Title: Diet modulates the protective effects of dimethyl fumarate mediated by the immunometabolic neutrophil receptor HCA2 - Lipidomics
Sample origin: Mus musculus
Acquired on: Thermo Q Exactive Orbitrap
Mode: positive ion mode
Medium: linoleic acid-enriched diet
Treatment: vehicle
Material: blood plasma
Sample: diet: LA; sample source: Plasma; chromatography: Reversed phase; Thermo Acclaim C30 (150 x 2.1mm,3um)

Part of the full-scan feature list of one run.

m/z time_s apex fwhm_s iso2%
1636.622 509 2.1e6 14 -
2039.910 509 2.0e6 15 -
2316.690 509 2.0e6 15 -
1522.118 509 1.9e6 18 -
1481.108 509 1.7e6 14 -
2025.898 509 1.6e6 18 -
1962.897 509 1.3e6 18 -
1469.122 509 1.3e6 22 -
1507.117 509 1.2e6 24 -
1409.100 512 1.2e7 11 -
601.518 512 6.2e6 21 -
703.625 512 4.7e6 15 -
716.555 512 3.9e6 18 -
2000.393 512 3.3e6 15 -
1596.119 512 2.5e6 14 90
1989.400 512 2.3e6 18 -
2365.673 512 1.8e6 15 -
1648.124 512 1.8e6 15 -
1962.396 512 1.7e6 15 -
1598.619 512 1.7e6 18 -
1544.114 512 1.6e6 17 -
2327.669 512 1.3e6 29 -
1602.134 512 1.3e6 18 -
1653.090 512 1.1e6 20 -
1926.386 512 8.6e5 24 -
802.594 516 1.2e7 17 -
1660.125 516 1.1e7 18 75
1534.072 516 6.0e6 24 -
1413.068 516 6.0e6 11 -
1558.134 516 5.3e6 11 -
1610.612 516 1.9e6 21 -
1546.618 516 1.1e6 15 -
737.639 519 1.2e7 14 -
1560.094 519 1.1e7 14 -
599.502 519 9.5e6 14 -
1462.075 519 2.9e6 14 -
792.587 523 1.1e7 14 -
625.517 523 6.8e6 21 -
627.532 523 1.6e6 14 -
858.598 526 1.2e7 29 -
797.587 526 3.1e6 25 -
1928.392 526 2.1e6 14 -
1170.826 526 1.9e6 18 -
1503.126 526 1.8e6 22 -
623.504 530 6.8e6 14 -
2343.667 530 6.8e6 22 -
1941.399 530 4.7e6 33 -
1965.896 530 4.6e6 15 -
2318.655 530 4.1e6 11 104
1586.611 530 3.7e6 14 -
2331.677 530 3.2e6 15 -
1493.120 530 3.0e6 21 -
1520.209 530 2.9e6 11 -
1574.611 530 2.2e6 18 -
2294.663 530 2.2e6 40 -
1562.611 530 1.9e6 22 -
1952.387 530 1.9e6 25 -
2342.666 530 1.8e6 25 -
1940.388 530 1.7e6 14 -
1195.329 530 1.5e6 21 -
1546.082 533 1.3e7 15 48
1955.914 533 1.1e7 44 -
2368.675 533 1.0e7 15 -
1978.898 533 5.8e6 15 -
2356.678 533 4.9e6 15 -
2367.673 533 3.8e6 22 -
1563.624 533 3.7e6 40 -
2321.177 533 3.1e6 29 -
1977.398 533 2.9e6 32 -
1526.124 537 7.8e6 15 -
2394.688 537 7.0e6 11 -
2305.668 537 2.6e6 18 -
1606.099 537 2.6e6 18 -
1196.337 537 2.0e6 15 -
805.620 541 9.2e6 15 -
1500.120 545 4.9e6 18 59
2298.685 548 1.3e7 14 77
705.588 548 1.1e7 14 -
1908.913 548 9.4e6 11 -
1917.891 548 8.4e6 18 -
601.519 548 7.5e6 22 -
379.027 548 6.7e6 11 -
1921.927 548 5.6e6 14 -
1933.414 548 4.8e6 33 -
878.575 548 4.0e6 18 -
2378.678 548 2.6e6 29 -
1161.349 548 2.4e6 22 -
1528.123 552 1.2e7 22 -
2295.673 552 1.1e7 18 -
1569.605 552 1.1e7 18 -
1917.389 552 1.0e7 18 71
2296.173 552 1.0e7 22 -
1538.609 552 8.4e6 14 -
1540.624 552 8.1e6 18 -
1159.828 552 4.9e6 18 -
1936.890 552 4.1e6 22 -
2308.177 552 3.1e6 22 -
1935.385 552 3.1e6 33 -
1927.391 552 2.6e6 18 -
796.522 552 2.3e6 23 -
